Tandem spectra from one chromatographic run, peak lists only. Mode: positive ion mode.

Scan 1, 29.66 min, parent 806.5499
183.9888,74;
412.3594,6;
466.3871,21;
516.4305,8;
534.4231,9;
566.4566,10;
634.5632,18;
650.5288,30;
662.6122,9;
665.5670,8;
688.5691,51;
706.5592,35;
718.5856,5;
747.3422,13;
756.7426,19;
770.7646,13;
771.6599,32;
772.6854,62;
774.0731,8;
774.7592,12;
788.6619,100;
789.6974,8

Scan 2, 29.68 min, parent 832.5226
183.9765,15;
310.3324,6;
341.4066,19;
573.5071,13;
591.5966,21;
655.6331,12;
660.5959,6;
673.6765,28;
678.6628,4;
691.6945,34;
696.5727,7;
714.4656,7;
732.7742,5;
744.7717,5;
773.7136,6;
778.7885,12;
782.6909,6;
796.6907,32;
797.7560,5;
798.7655,23;
800.6976,9;
814.7961,100

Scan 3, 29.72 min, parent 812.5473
184.0037,23;
208.0175,3;
530.3710,4;
572.3959,7;
605.7749,2;
627.8050,12;
629.6576,7;
632.7031,2;
653.7137,5;
671.5950,21;
714.7563,4;
725.7619,2;
752.4592,6;
753.6161,67;
754.6658,12;
769.7449,5;
770.6611,3;
776.7064,10;
777.5685,3;
780.7238,4;
794.6515,100;
795.5167,6

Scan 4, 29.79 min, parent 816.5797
184.0130,13;
425.4136,1;
548.2513,1;
576.3525,2;
631.7167,2;
639.5666,1;
657.6232,1;
675.6469,7;
676.6829,4;
686.6533,3;
688.7399,1;
706.6411,1;
716.7352,2;
756.2179,1;
757.5754,2;
762.6714,1;
780.6793,13;
798.6953,100

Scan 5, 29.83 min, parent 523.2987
115.0373,3;
116.9956,17;
184.1182,4;
193.1285,12;
207.1052,2;
221.1111,15;
247.1449,3;
297.2174,5;
309.1046,11;
323.2950,3;
324.3109,3;
325.1992,52;
399.4044,2;
401.3455,100;
406.2910,2;
445.4503,6;
449.2766,2;
463.1852,3;
465.4523,2;
485.3874,2;
505.4246,17;
506.5497,2

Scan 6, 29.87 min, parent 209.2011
71.0958,3;
83.1037,18;
95.1005,14;
108.9933,4;
133.0903,8;
135.1559,7;
149.1329,21;
167.9519,16;
173.1952,11;
191.1508,100

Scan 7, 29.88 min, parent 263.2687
104.9919,7;
132.1383,100;
150.1500,4;
202.9581,6;
206.9956,3;
220.9684,5;
224.0441,3;
246.0494,3;
250.2706,3

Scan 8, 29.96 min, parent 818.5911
184.0323,10;
341.3582,1;
550.4603,2;
633.6083,21;
656.5802,1;
659.6957,2;
677.8186,4;
678.7829,1;
688.7025,1;
695.4561,2;
700.6775,2;
713.6999,3;
718.7993,2;
757.6119,2;
759.6432,6;
764.7059,2;
775.5842,2;
782.7986,17;
799.8691,3;
800.7399,100;
810.3317,1

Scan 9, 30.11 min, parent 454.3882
157.0736,2;
167.1230,3;
213.1056,3;
219.2749,3;
255.2051,4;
269.2649,4;
275.3075,4;
283.2536,2;
294.3504,3;
297.2719,2;
311.3546,16;
325.3022,6;
339.4060,5;
344.2943,5;
366.3720,2;
367.3390,2;
395.3639,100;
396.3837,19;
419.5143,2;
436.5367,15;
437.3598,16;
445.8130,8

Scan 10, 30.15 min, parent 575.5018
145.1379,11;
245.2597,23;
263.2379,36;
277.2564,8;
301.3181,24;
313.3215,17;
319.2765,100;
320.2825,15;
447.4557,8;
493.4438,9;
513.2892,10;
515.4729,19;
516.4575,9;
517.3608,9;
519.4539,9;
533.4731,12;
539.4276,11;
546.3506,9;
548.9866,11;
557.5823,55;
558.5787,35;
559.4934,9

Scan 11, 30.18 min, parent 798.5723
183.9640,22;
364.3040,4;
390.3517,6;
391.3033,3;
435.4690,4;
532.4243,2;
558.5426,6;
615.6259,3;
639.5462,4;
657.6170,21;
668.2596,2;
675.6383,3;
700.7938,2;
701.5950,2;
738.3817,2;
739.5447,7;
740.5797,2;
754.3101,4;
755.4484,3;
762.6274,12;
780.6063,100;
781.6284,8

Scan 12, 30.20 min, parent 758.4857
184.0505,8;
282.1558,5;
341.1110,5;
364.3806,4;
429.3324,3;
451.2667,4;
478.5240,5;
492.4369,5;
503.2177,10;
573.6749,10;
599.6284,4;
616.5367,7;
617.7440,100;
627.2114,6;
641.6254,7;
653.6790,6;
660.6853,5;
661.5955,5;
698.5715,7;
699.6333,8;
722.6940,6;
740.6962,49

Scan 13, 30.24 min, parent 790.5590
184.0529,29;
605.7603,48;
649.6591,3;
650.6486,39;
660.7385,1;
662.6664,2;
676.7318,2;
690.6233,100;
730.7159,1;
754.7403,8;
758.8714,1;
772.7249,96;
773.7078,3

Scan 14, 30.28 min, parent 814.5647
183.9784,29;
390.3781,3;
480.4002,3;
556.4055,3;
574.3365,18;
629.6579,4;
637.6464,1;
644.5377,3;
655.6534,5;
658.5428,13;
673.5021,17;
674.5153,10;
684.6633,2;
714.6776,3;
735.5938,2;
753.9404,2;
755.6447,6;
778.5773,20;
779.6404,3;
782.9824,2;
796.6122,100;
797.6859,9

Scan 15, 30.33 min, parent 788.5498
184.0267,41;
364.4271,2;
399.4231,2;
603.7492,22;
629.6695,2;
638.6696,5;
647.6830,9;
650.7812,2;
676.6601,2;
688.6326,2;
700.5095,3;
714.3704,2;
720.7230,4;
730.2251,4;
736.6147,2;
738.7444,2;
752.6606,3;
754.7047,3;
756.7474,3;
757.6648,3;
770.6733,100;
771.7465,6

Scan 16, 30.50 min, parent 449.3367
107.0589,4;
199.1656,10;
252.1135,5;
255.1799,6;
269.0672,4;
291.1549,6;
314.2437,5;
325.0891,7;
329.2721,4;
349.3468,5;
385.2726,8;
389.3583,20;
391.3411,4;
393.2531,22;
403.3684,12;
404.3623,11;
407.3363,17;
408.2404,6;
413.3589,16;
431.3565,100;
432.3161,36;
439.4779,4

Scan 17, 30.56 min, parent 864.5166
341.3481,81;
439.3657,35;
453.4936,12;
479.4521,45;
485.4421,21;
491.4373,20;
505.5272,18;
563.5731,25;
577.6112,16;
602.5999,22;
623.5695,13;
632.3926,17;
668.5349,13;
679.6385,23;
696.4770,12;
723.6202,79;
780.6167,16;
804.7595,28;
805.6165,21;
828.6473,17;
846.5939,100;
847.7189,16

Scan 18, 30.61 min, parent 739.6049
184.0319,24;
324.1784,10;
376.2037,17;
399.4327,94;
540.4721,13;
545.5967,9;
598.7755,31;
615.5149,10;
645.5620,9;
665.6897,88;
667.5429,9;
675.5817,13;
677.5317,15;
679.4866,26;
680.3488,15;
683.4272,10;
690.1855,11;
695.4280,30;
699.5355,27;
702.6021,9;
719.9307,9;
721.5807,100

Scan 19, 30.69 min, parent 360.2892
120.8499,17;
135.1557,23;
161.0131,17;
163.1064,14;
174.1682,19;
176.0911,17;
203.1716,22;
216.1972,32;
219.2403,17;
223.1375,18;
224.2406,20;
228.1338,22;
236.1972,15;
244.2192,13;
270.0551,21;
274.3015,16;
294.3455,43;
303.3392,17;
312.2866,52;
315.3564,14;
343.4162,32;
344.3063,100

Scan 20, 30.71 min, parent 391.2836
71.0320,12;
113.0290,25;
125.1456,1;
148.9642,96;
166.9831,28;
191.1625,1;
209.1020,3;
233.0637,4;
251.1813,1;
261.0828,16;
279.1178,100;
285.3246,1;
295.3367,2;
297.2524,2;
315.2408,2;
321.3234,1;
331.1909,1;
333.3220,3;
334.8309,2;
355.7818,2;
373.2680,19;
373.9279,3

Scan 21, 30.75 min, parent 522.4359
311.4201,16;
504.6458,10;
505.5331,100

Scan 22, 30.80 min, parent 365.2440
123.0142,19;
134.8622,8;
137.9173,17;
167.1830,6;
199.1230,23;
223.1431,7;
248.2952,9;
251.2054,11;
265.2816,9;
266.2740,14;
271.3157,9;
290.3425,30;
292.3142,6;
305.2744,7;
307.8822,14;
315.3579,6;
319.3517,15;
323.1069,24;
329.3592,34;
347.3319,100;
348.2119,12;
359.1080,8

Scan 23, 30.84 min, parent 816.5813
184.0323,19;
221.0874,1;
297.3235,1;
309.2953,2;
341.4185,3;
353.2903,1;
385.4020,3;
530.4016,1;
547.4189,2;
631.8608,2;
639.7164,2;
657.5942,2;
675.7521,8;
676.5724,22;
688.6774,1;
702.8075,1;
716.5849,52;
755.6859,2;
762.7186,1;
780.7159,9;
798.6843,100;
799.7169,50

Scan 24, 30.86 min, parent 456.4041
277.3365,3;
295.3411,10;
397.4066,100;
398.3625,13;
420.4235,1;
421.3753,1;
426.2681,1;
438.4582,3;
439.4285,2

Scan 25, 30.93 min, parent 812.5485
104.1071,1;
124.9996,1;
184.0732,100;
185.0767,1;
207.9980,7;
339.2885,2;
341.3069,2;
395.3146,1;
605.5543,2;
629.4747,18;
660.5892,1;
671.4837,4;
753.4661,13;
794.5341,1;
812.5439,12

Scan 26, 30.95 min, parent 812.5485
184.0033,23;
571.8072,3;
572.5807,4;
605.6454,3;
627.7145,16;
629.6413,6;
653.6704,6;
671.6745,39;
689.7004,5;
704.5890,3;
725.7906,4;
731.0423,3;
744.6418,3;
751.7344,4;
753.5059,90;
754.6998,10;
762.7272,3;
769.6392,5;
776.6272,12;
780.6260,5;
794.7056,100;
795.6938,11

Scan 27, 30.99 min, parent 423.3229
151.0782,16;
195.1243,8;
207.1560,13;
236.1622,7;
287.2291,13;
304.3453,6;
335.1887,20;
336.0415,6;
341.2874,15;
347.1085,6;
349.3961,11;
363.3062,31;
367.3734,14;
377.3023,18;
380.9169,6;
381.9983,14;
393.2062,29;
395.4294,17;
404.4536,7;
405.4332,100;
406.2754,14;
414.9094,32

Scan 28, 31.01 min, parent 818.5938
184.0565,13;
185.0673,3;
534.3552,2;
633.7147,18;
641.7401,2;
659.6790,2;
668.6118,1;
677.7469,11;
678.7422,4;
690.6509,3;
704.5170,1;
717.7063,5;
718.6976,16;
757.8098,2;
759.5186,6;
774.4688,2;
775.5135,4;
782.7910,19;
786.6469,2;
798.9883,1;
800.6736,100;
801.8628,19

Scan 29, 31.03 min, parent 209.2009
83.0947,9;
100.1067,4;
113.1266,3;
121.1243,7;
139.1618,15;
149.1255,9;
151.0900,5;
153.1927,10;
167.0730,28;
167.9880,9;
191.1778,100

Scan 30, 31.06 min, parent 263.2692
132.1384,100;
133.0997,3;
159.8469,3;
171.2084,3;
172.8822,3;
192.7724,3

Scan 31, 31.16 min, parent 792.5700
183.9882,20;
184.9877,4;
526.3608,3;
605.6331,4;
606.7040,4;
607.6879,14;
633.5701,4;
651.6674,20;
652.5996,23;
660.5848,5;
669.5911,2;
691.6956,8;
692.5704,36;
732.2728,3;
733.8764,4;
734.7533,3;
749.6562,3;
756.7203,29;
760.6086,3;
773.7042,2;
774.6444,100;
775.4223,8

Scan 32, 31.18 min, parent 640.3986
184.1434,1;
202.0646,2;
258.1055,1;
285.3018,1;
300.1571,5;
341.3336,100;
342.3560,2;
356.1573,3;
362.1565,1;
374.1979,6;
395.4363,2;
447.4147,25;
486.4419,1;
499.5259,29;
508.4461,2;
542.6232,4;
579.9397,1;
597.4230,1;
610.4525,1;
622.5051,4;
623.6534,3;
629.1891,2

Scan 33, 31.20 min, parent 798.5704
183.9818,12;
342.3322,1;
373.2685,3;
390.4223,5;
392.4302,2;
407.4191,2;
409.4193,1;
435.2963,1;
474.8732,1;
530.3646,1;
532.2704,1;
558.4591,4;
639.5637,3;
657.5871,12;
737.6443,1;
739.5403,3;
753.3231,1;
755.7144,2;
762.6718,7;
766.6921,2;
780.6295,100;
781.5486,2

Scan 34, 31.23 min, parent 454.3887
135.1376,4;
163.1420,5;
181.1527,3;
205.2521,3;
211.0905,3;
223.2151,3;
255.2881,12;
269.2465,15;
283.3449,13;
294.3658,10;
300.3722,4;
311.3634,19;
340.4004,4;
342.3732,5;
394.4059,5;
395.4208,100;
396.4003,13;
412.6628,4;
413.2646,3;
418.4518,4;
436.4692,35;
437.5102,43

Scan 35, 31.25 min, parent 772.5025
183.9282,16;
339.3242,2;
364.3815,12;
373.3534,4;
385.4062,3;
390.3265,3;
409.4020,11;
503.3530,4;
532.3040,9;
598.5769,4;
613.5978,3;
616.4507,2;
631.5469,31;
667.6901,3;
712.0027,4;
713.6494,3;
729.7302,4;
730.6261,3;
736.4984,9;
740.6165,3;
754.6024,100;
755.6339,52

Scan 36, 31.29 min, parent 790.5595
184.0324,35;
185.1658,1;
605.6949,86;
606.8062,2;
613.0973,1;
618.8568,1;
631.7484,3;
649.7625,9;
650.5912,84;
676.6591,2;
687.1569,1;
690.6245,100;
722.6399,2;
730.5340,4;
738.7722,2;
740.7519,3;
754.7314,7;
758.8727,2;
772.7040,76;
773.5474,4

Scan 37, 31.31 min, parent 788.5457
183.9949,74;
364.3082,2;
407.3813,1;
496.4684,4;
532.4571,2;
548.4486,4;
587.4448,2;
603.6984,14;
611.6434,3;
616.5999,4;
638.6177,3;
647.6300,6;
650.5386,3;
688.6097,6;
711.5662,10;
720.6937,2;
738.6039,7;
752.7155,3;
754.7081,3;
770.6302,100;
771.7614,5;
779.0685,3

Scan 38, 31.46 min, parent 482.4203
109.1006,7;
135.0469,9;
157.0287,7;
213.2399,9;
241.1553,18;
255.2600,12;
269.3160,23;
283.1685,45;
297.2130,29;
303.2774,17;
311.3545,33;
325.3428,25;
339.3498,37;
341.4160,16;
353.4083,20;
367.4542,8;
422.5206,15;
423.4057,100;
424.5188,24;
447.4395,8;
464.3875,59;
465.4355,84

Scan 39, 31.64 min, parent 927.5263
599.6714,58;
600.7966,70;
601.6611,100;
619.2972,9;
689.2065,9;
716.5031,17;
742.6799,12;
842.4230,17;
844.3640,9;
856.0079,21;
866.2759,8;
867.6509,35;
869.7687,13;
874.9590,8;
877.7271,7;
883.1869,15;
884.0886,18;
891.8106,11;
901.0504,7;
906.4622,12;
908.7283,12;
909.7398,49

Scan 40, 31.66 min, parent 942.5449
641.6249,38;
659.3702,63;
682.7845,42;
699.6914,64;
741.5588,59;
751.8589,48;
810.7544,33;
814.7226,39;
823.6089,30;
841.7968,36;
858.6502,37;
868.5217,41;
879.9233,60;
882.4797,100;
883.9711,29;
884.7487,48;
898.6803,28;
901.0324,38;
906.0522,43;
920.7339,32;
921.5649,55;
925.3974,44

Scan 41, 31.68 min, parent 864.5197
101.9210,4;
103.9703,4;
130.9178,4;
132.1778,4;
184.0734,100;
187.0784,4;
247.9039,5;
293.7532,4;
341.3051,27;
346.0142,5;
395.3156,7;
439.3440,16;
456.3567,4;
491.3812,6;
542.2856,4;
563.3917,6;
681.5062,26;
684.5145,6;
723.5299,6;
759.0341,4;
777.3238,4;
805.4816,7

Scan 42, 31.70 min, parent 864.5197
341.2979,44;
439.3938,31;
478.7744,12;
479.4915,41;
485.3775,18;
491.4395,29;
533.4520,13;
563.3949,16;
571.5351,17;
577.4941,18;
602.4640,15;
614.5919,10;
620.5502,9;
668.6257,12;
675.7856,9;
723.6714,37;
779.9053,10;
804.5733,13;
805.6415,45;
806.6727,11;
821.6756,17;
846.7101,100

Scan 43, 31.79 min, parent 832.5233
184.0884,10;
310.3014,9;
341.2854,36;
439.3931,13;
555.5036,8;
573.6083,13;
591.6232,12;
637.6767,10;
639.5928,20;
655.6974,16;
657.7205,17;
673.5538,27;
682.5739,9;
690.5836,9;
691.6514,37;
737.5673,9;
755.6724,18;
780.6922,21;
796.6306,23;
798.4835,74;
800.7299,12;
814.6390,100

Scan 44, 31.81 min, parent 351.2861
95.0851,7;
100.0442,5;
109.1010,13;
125.8637,5;
141.0451,6;
156.9524,5;
164.9773,6;
214.0548,5;
236.9428,5;
258.9886,6;
336.2505,5;
351.2870,100

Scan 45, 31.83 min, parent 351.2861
81.0387,5;
95.0892,3;
149.0858,5;
151.1002,5;
177.2273,16;
182.0067,3;
193.1718,4;
197.2541,4;
215.1697,3;
237.2338,6;
253.1084,3;
259.0370,13;
267.3296,5;
275.2630,7;
291.3075,10;
291.9977,4;
293.3145,19;
305.2800,10;
323.3730,4;
333.3661,100;
334.2309,21;
345.2873,10

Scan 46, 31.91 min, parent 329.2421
124.9223,9;
130.9094,9;
143.1568,9;
169.1431,8;
174.9527,9;
181.2327,10;
183.1299,8;
197.0798,18;
209.2668,23;
213.1235,14;
216.9658,14;
231.2010,20;
239.2546,11;
247.0460,9;
251.0160,75;
253.0541,100;
268.2129,24;
269.1478,40;
287.3127,23;
299.2258,9;
311.2350,77;
312.2759,45

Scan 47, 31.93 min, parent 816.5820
184.0091,18;
185.0125,2;
341.3817,2;
576.5406,2;
631.7059,2;
639.6282,4;
657.6965,5;
658.5135,1;
674.6322,2;
675.7880,15;
676.6185,30;
677.2622,2;
716.6304,63;
737.5980,2;
755.7589,2;
756.7219,2;
757.6561,3;
762.8940,1;
780.7814,13;
798.0820,5;
798.7074,100;
799.7337,3

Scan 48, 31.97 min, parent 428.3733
165.0976,5;
166.0786,3;
267.3137,8;
269.2675,2;
270.3177,4;
311.3657,2;
317.1355,1;
319.0466,2;
341.2500,1;
358.9608,1;
368.3318,100;
369.3542,54;
370.3784,4;
372.3491,2;
385.4427,4;
386.2933,32;
387.3406,3;
388.4782,2;
400.2260,1;
404.4288,3;
410.3364,5;
411.2988,5

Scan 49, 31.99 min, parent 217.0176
59.0057,6;
115.0265,12;
119.1445,3;
129.0767,8;
135.1734,10;
155.1317,27;
157.2058,100;
158.0429,40;
170.0559,18;
173.1134,38;
176.1595,19;
189.1587,5

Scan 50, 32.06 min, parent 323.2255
280.8857,2;
298.8979,1;
323.2253,100

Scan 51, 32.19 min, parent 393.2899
113.0732,26;
114.1131,17;
115.0426,3;
123.1107,2;
148.9865,74;
149.9884,67;
150.9622,52;
155.1822,4;
167.0195,10;
168.0307,19;
168.9761,15;
199.8265,2;
235.2859,2;
263.2198,7;
279.1852,17;
280.2195,47;
281.1941,100;
305.3009,2;
352.2932,4;
375.3739,17;
376.3512,4;
377.9760,2

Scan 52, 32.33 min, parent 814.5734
183.9954,31;
341.3334,3;
573.4885,2;
574.5110,2;
637.6181,3;
655.6477,17;
664.6610,4;
673.6509,71;
674.6431,10;
696.5539,3;
714.6160,34;
737.7197,2;
746.7234,3;
753.6364,3;
755.6274,11;
764.7203,3;
771.7480,2;
778.6262,18;
780.7542,4;
782.7637,2;
796.6554,100;
797.7374,4

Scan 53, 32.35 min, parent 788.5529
183.9814,89;
364.2119,21;
425.3491,6;
603.5886,26;
605.7212,4;
616.4193,12;
638.5991,11;
646.3223,4;
647.6595,19;
688.6549,10;
711.5786,12;
712.4530,4;
720.7016,12;
728.5761,6;
729.5732,9;
736.6213,5;
738.5963,9;
745.5827,8;
754.5750,11;
756.6723,5;
770.7513,100;
771.5741,9

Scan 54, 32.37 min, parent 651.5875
130.0364,1;
182.0457,1;
184.0733,4;
290.2079,2;
307.2469,15;
319.1609,1;
319.3454,2;
325.2584,14;
326.2553,2;
333.7589,2;
337.7919,1;
343.2694,11;
366.2874,3;
367.2807,85;
374.7477,2;
384.2905,3;
385.2912,100;
403.3020,13;
438.3568,2;
511.5508,2;
517.1331,2;
584.5420,1

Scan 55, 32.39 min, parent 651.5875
307.3030,1;
345.2939,2;
366.3616,3;
367.2813,100;
367.9488,2;
384.3018,2;
385.3786,28;
393.4160,1;
423.3871,1;
553.7331,1;
591.6247,62;
592.5709,2;
609.5277,20;
610.8254,3;
611.8158,1;
613.6416,1;
615.6686,2;
627.6032,4;
633.6027,2;
634.6196,2;
635.5669,2;
651.5903,6

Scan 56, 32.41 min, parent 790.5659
183.9866,26;
550.4511,2;
605.6201,100;
606.2401,2;
618.5503,2;
634.6040,3;
647.7829,4;
648.7896,2;
649.7618,5;
650.5488,15;
667.6957,2;
672.6075,2;
690.6050,24;
692.8763,2;
730.6442,3;
732.6234,3;
740.7308,3;
754.6481,6;
755.6632,3;
756.6105,3;
772.6463,50;
773.6604,3

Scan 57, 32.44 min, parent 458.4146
183.1841,4;
185.1400,5;
199.2131,2;
212.1116,3;
221.1522,3;
251.0402,2;
268.1916,2;
286.1565,3;
311.2679,3;
349.3435,4;
366.2344,2;
371.4122,3;
395.4826,7;
398.3993,72;
399.3722,100;
410.0746,2;
414.3871,2;
423.5123,9;
435.8883,4;
440.4285,19;
441.4435,48;
449.3748,5

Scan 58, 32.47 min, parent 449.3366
84.9722,3;
97.0158,3;
181.1203,4;
279.2901,4;
291.2367,9;
295.2751,3;
308.2098,2;
319.3818,4;
329.2459,3;
347.3530,4;
375.2594,3;
386.4285,3;
389.3689,100;
390.3449,25;
402.3117,5;
406.3907,11;
407.3489,65;
408.3292,20;
419.2047,20;
431.4572,56;
432.3299,8;
433.2371,5

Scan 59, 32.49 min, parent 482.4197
156.9928,10;
191.2136,8;
195.1239,8;
209.2317,8;
223.2020,9;
241.0811,18;
255.2126,24;
269.2184,33;
283.2733,37;
297.2252,45;
303.3743,17;
311.3059,33;
321.3701,47;
325.2624,32;
339.2713,37;
353.4089,30;
367.3997,20;
422.4066,8;
423.4238,100;
424.3884,16;
464.4469,26;
465.4415,40

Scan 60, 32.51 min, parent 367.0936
147.9942,18;
200.8823,15;
201.1180,13;
228.0510,15;
229.9763,18;
264.1979,16;
265.8681,16;
307.2477,100;
307.9109,19;
324.8495,51;
325.2592,85;
343.2692,68;
343.6580,14

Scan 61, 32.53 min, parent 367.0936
95.0185,2;
125.1534,3;
137.1539,3;
151.0252,3;
161.2068,4;
213.1685,2;
225.0141,4;
237.1228,2;
261.0396,2;
285.2274,2;
307.2803,100;
308.2586,8;
309.1573,20;
313.0901,2;
321.3838,3;
325.3752,32;
331.3413,7;
335.3849,2;
340.2581,6;
343.2434,3;
349.2739,29;
350.0799,4

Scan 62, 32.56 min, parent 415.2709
171.0055,5;
172.0086,4;
178.0983,1;
189.0159,12;
190.0194,5;
224.1706,1;
255.2982,1;
301.1410,26;
302.1444,62;
303.1469,15;
390.6541,1;
415.2722,100

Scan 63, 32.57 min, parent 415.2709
120.9421,11;
125.0991,18;
171.0889,18;
172.0993,12;
253.2512,11;
287.0922,10;
291.2788,13;
301.2077,65;
302.2367,100;
303.2387,63;
304.3264,10;
308.3185,10;
325.3970,18;
341.2852,23;
343.4003,10;
354.1473,18;
355.3922,11;
359.2680,12;
396.6678,15;
397.3857,94;
398.2166,33;
406.3290,15

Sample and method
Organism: Papio anubis
Instrument: LTQ Orbitrap Velos (Thermo Scientific)
Study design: Study of how moderate maternal nutrient restriction causing intrauterine growth restriction affects fetal baboon cardiac tissue. Lipidomics of fetal heart tissue was done, with fetuses from control-fed or 70% diet-restricted mothers.
Run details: material: fetal cardiac tissue
Dataset: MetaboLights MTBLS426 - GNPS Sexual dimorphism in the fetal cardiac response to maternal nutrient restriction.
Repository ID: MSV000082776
